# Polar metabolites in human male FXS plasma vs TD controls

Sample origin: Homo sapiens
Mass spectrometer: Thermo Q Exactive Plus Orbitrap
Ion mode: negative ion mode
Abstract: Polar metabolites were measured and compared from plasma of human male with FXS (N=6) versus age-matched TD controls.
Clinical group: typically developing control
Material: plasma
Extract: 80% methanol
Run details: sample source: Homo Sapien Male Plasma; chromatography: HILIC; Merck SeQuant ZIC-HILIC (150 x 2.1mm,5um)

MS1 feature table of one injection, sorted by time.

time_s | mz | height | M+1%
619 | 256.084 | 7.5e4 | -
619 | 276.100 | 7.4e4 | -
619 | 192.077 | 7.0e4 | -
619 | 282.111 | 7.0e4 | -
619 | 123.066 | 7.0e4 | -
619 | 239.068 | 6.9e4 | -
619 | 259.095 | 6.9e4 | -
619 | 227.093 | 6.8e4 | -
619 | 201.089 | 6.7e4 | -
619 | 285.111 | 6.7e4 | -
619 | 120.995 | 6.6e4 | -
621 | 99.019 | 2.5e5 | -
621 | 138.066 | 2.1e5 | -
621 | 94.976 | 1.8e5 | -
621 | 114.018 | 1.8e5 | -
621 | 96.008 | 1.6e5 | -
621 | 76.003 | 1.3e5 | -
621 | 110.043 | 1.1e5 | -
621 | 220.976 | 1.1e5 | -
621 | 79.029 | 8.0e4 | -
621 | 115.014 | 7.6e4 | -
621 | 153.030 | 7.3e4 | -
621 | 144.066 | 6.9e4 | -
622 | 166.061 | 2.0e5 | -
622 | 246.992 | 2.0e5 | -
622 | 136.006 | 1.4e5 | -
622 | 289.068 | 8.6e4 | -
622 | 155.045 | 7.6e4 | -
622 | 141.066 | 6.7e4 | -
624 | 165.077 | 1.3e5 | -
624 | 148.014 | 7.7e4 | -
625 | 169.097 | 2.4e5 | -
625 | 146.045 | 1.8e5 | -
627 | 165.018 | 9.7e4 | -
627 | 134.959 | 7.5e4 | -
627 | 328.925 | 7.3e4 | -
628 | 94.950 | 7.4e4 | -
628 | 126.030 | 6.7e4 | -
630 | 90.008 | 8.4e5 | -
630 | 121.040 | 8.0e5 | 7
630 | 159.067 | 8.0e5 | -
630 | 186.078 | 6.9e5 | -
630 | 147.067 | 6.7e5 | -
630 | 175.062 | 6.2e5 | -
630 | 150.066 | 6.0e5 | -
630 | 93.008 | 5.3e5 | -
630 | 189.077 | 5.3e5 | -
630 | 75.007 | 5.1e5 | -
630 | 124.050 | 5.0e5 | -
630 | 144.056 | 4.9e5 | -
630 | 162.066 | 4.8e5 | -
630 | 172.062 | 4.8e5 | -
630 | 108.019 | 4.6e5 | -
630 | 187.062 | 4.5e5 | -
630 | 160.051 | 4.3e5 | -
630 | 119.024 | 4.2e5 | -
630 | 202.073 | 4.1e5 | -
630 | 146.035 | 4.1e5 | -
630 | 149.046 | 4.1e5 | -
630 | 110.035 | 4.1e5 | -
630 | 198.078 | 4.0e5 | -
630 | 133.040 | 3.9e5 | -
630 | 146.071 | 3.8e5 | -
630 | 177.077 | 3.7e5 | -
630 | 137.035 | 3.6e5 | -
630 | 210.078 | 3.2e5 | -
630 | 190.073 | 3.2e5 | -
630 | 201.078 | 3.1e5 | -
630 | 158.046 | 2.9e5 | -
630 | 164.046 | 2.6e5 | -
630 | 150.030 | 2.6e5 | -
630 | 185.082 | 2.5e5 | -
630 | 89.013 | 2.4e5 | -
630 | 156.056 | 2.3e5 | -
630 | 135.055 | 2.3e5 | -
630 | 108.055 | 2.2e5 | -
630 | 147.030 | 2.2e5 | -
630 | 119.060 | 2.1e5 | -
630 | 200.057 | 2.1e5 | -
630 | 120.019 | 2.0e5 | -
630 | 211.073 | 2.0e5 | -
630 | 135.030 | 1.9e5 | -
630 | 178.061 | 1.9e5 | -
630 | 212.094 | 1.9e5 | -
630 | 142.040 | 1.9e5 | -
630 | 152.046 | 1.9e5 | -
630 | 155.035 | 1.8e5 | -
630 | 139.050 | 1.8e5 | -
630 | 158.071 | 1.7e5 | -
630 | 203.093 | 1.7e5 | -
630 | 151.050 | 1.7e5 | -
630 | 176.046 | 1.7e5 | -
630 | 204.088 | 1.7e5 | -
630 | 191.093 | 1.7e5 | -
630 | 205.073 | 1.7e5 | -
630 | 160.062 | 1.6e5 | -
630 | 138.030 | 1.6e5 | -
630 | 169.051 | 1.6e5 | -
630 | 241.084 | 1.6e5 | -
630 | 182.046 | 1.5e5 | -
630 | 164.082 | 1.5e5 | -
630 | 176.082 | 1.5e5 | -
630 | 135.067 | 1.4e5 | -
630 | 203.057 | 1.4e5 | -
630 | 199.073 | 1.4e5 | -
630 | 149.035 | 1.4e5 | -
630 | 162.030 | 1.3e5 | -
630 | 162.078 | 1.3e5 | -
630 | 140.045 | 1.3e5 | -
630 | 218.068 | 1.3e5 | -
630 | 115.029 | 1.2e5 | -
630 | 229.084 | 1.2e5 | -
630 | 168.980 | 1.2e5 | -
630 | 232.084 | 1.1e5 | -
630 | 100.984 | 1.1e5 | -
630 | 108.032 | 9.9e4 | -
630 | 215.093 | 9.9e4 | -
630 | 190.062 | 9.7e4 | -
630 | 212.057 | 9.6e4 | -
630 | 240.089 | 9.5e4 | -
630 | 252.100 | 9.3e4 | -
630 | 189.041 | 9.2e4 | -
630 | 269.116 | 8.7e4 | -
630 | 201.089 | 8.2e4 | -
630 | 274.141 | 7.8e4 | -
630 | 235.074 | 6.9e4 | -
630 | 164.057 | 6.9e4 | -
630 | 242.068 | 6.8e4 | -
630 | 229.072 | 6.8e4 | -
630 | 231.089 | 6.5e4 | -
631 | 126.019 | 7.8e4 | -
631 | 95.012 | 7.1e4 | -
631 | 154.086 | 7.1e4 | -
632 | 145.061 | 9.3e4 | -
632 | 172.969 | 8.2e4 | -
632 | 117.055 | 7.4e4 | -
633 | 262.068 | 1.0e5 | -
634 | 121.040 | 7.8e5 | -
634 | 134.071 | 2.0e5 | -
634 | 148.062 | 1.6e5 | -
634 | 273.073 | 1.2e5 | 10
634 | 98.035 | 1.1e5 | -
634 | 72.992 | 9.7e4 | -
634 | 172.965 | 9.5e4 | -
634 | 175.953 | 7.8e4 | -
635 | 256.991 | 4.1e5 | -
635 | 205.035 | 2.9e5 | -
635 | 201.135 | 9.6e4 | -
635 | 167.020 | 6.9e4 | -
635 | 220.101 | 6.5e4 | -
637 | 78.958 | 4.3e5 | -
637 | 96.959 | 4.0e5 | -
638 | 135.030 | 1.9e5 | -
638 | 74.992 | 1.6e5 | -
638 | 236.023 | 1.4e5 | -
638 | 172.051 | 1.2e5 | -
638 | 182.046 | 9.6e4 | -
638 | 117.045 | 8.4e4 | -
638 | 137.046 | 8.2e4 | -
638 | 153.030 | 8.0e4 | -
638 | 144.019 | 7.9e4 | -
638 | 167.057 | 7.2e4 | -
638 | 264.100 | 7.2e4 | -
638 | 164.071 | 6.8e4 | -
638 | 174.041 | 6.7e4 | -
638 | 246.099 | 6.4e4 | -
640 | 95.012 | 7.6e4 | -
641 | 181.071 | 1.1e5 | -
641 | 287.954 | 8.1e4 | -
643 | 131.035 | 6.0e5 | -
643 | 75.007 | 5.3e5 | -
643 | 133.051 | 4.7e5 | -
643 | 288.950 | 2.5e5 | -
643 | 340.931 | 2.2e5 | 13
643 | 418.908 | 1.0e5 | 29
643 | 259.013 | 1.0e5 | -
644 | 174.946 | 6.0e5 | -
644 | 234.914 | 3.5e5 | -
644 | 138.969 | 3.4e5 | -
644 | 137.939 | 3.3e5 | -
644 | 485.880 | 1.1e5 | -
644 | 262.953 | 9.7e4 | -
644 | 330.902 | 8.5e4 | -
644 | 170.046 | 7.0e4 | -
644 | 312.892 | 1.5e5 | -
645 | 96.968 | 6.3e5 | -
645 | 351.057 | 2.6e5 | 12
645 | 79.956 | 2.4e5 | -
645 | 426.880 | 1.5e5 | 17
645 | 272.922 | 1.1e5 | -
645 | 271.925 | 1.0e5 | -
645 | 144.066 | 7.7e4 | -
646 | 348.903 | 6.5e5 | 22
646 | 330.892 | 4.0e5 | 15
646 | 408.870 | 9.6e4 | 16
646 | 238.891 | 7.6e4 | -
647 | 270.926 | 8.3e5 | -
647 | 165.040 | 1.6e5 | -
647 | 154.959 | 8.0e4 | -
647 | 254.911 | 4.5e5 | -
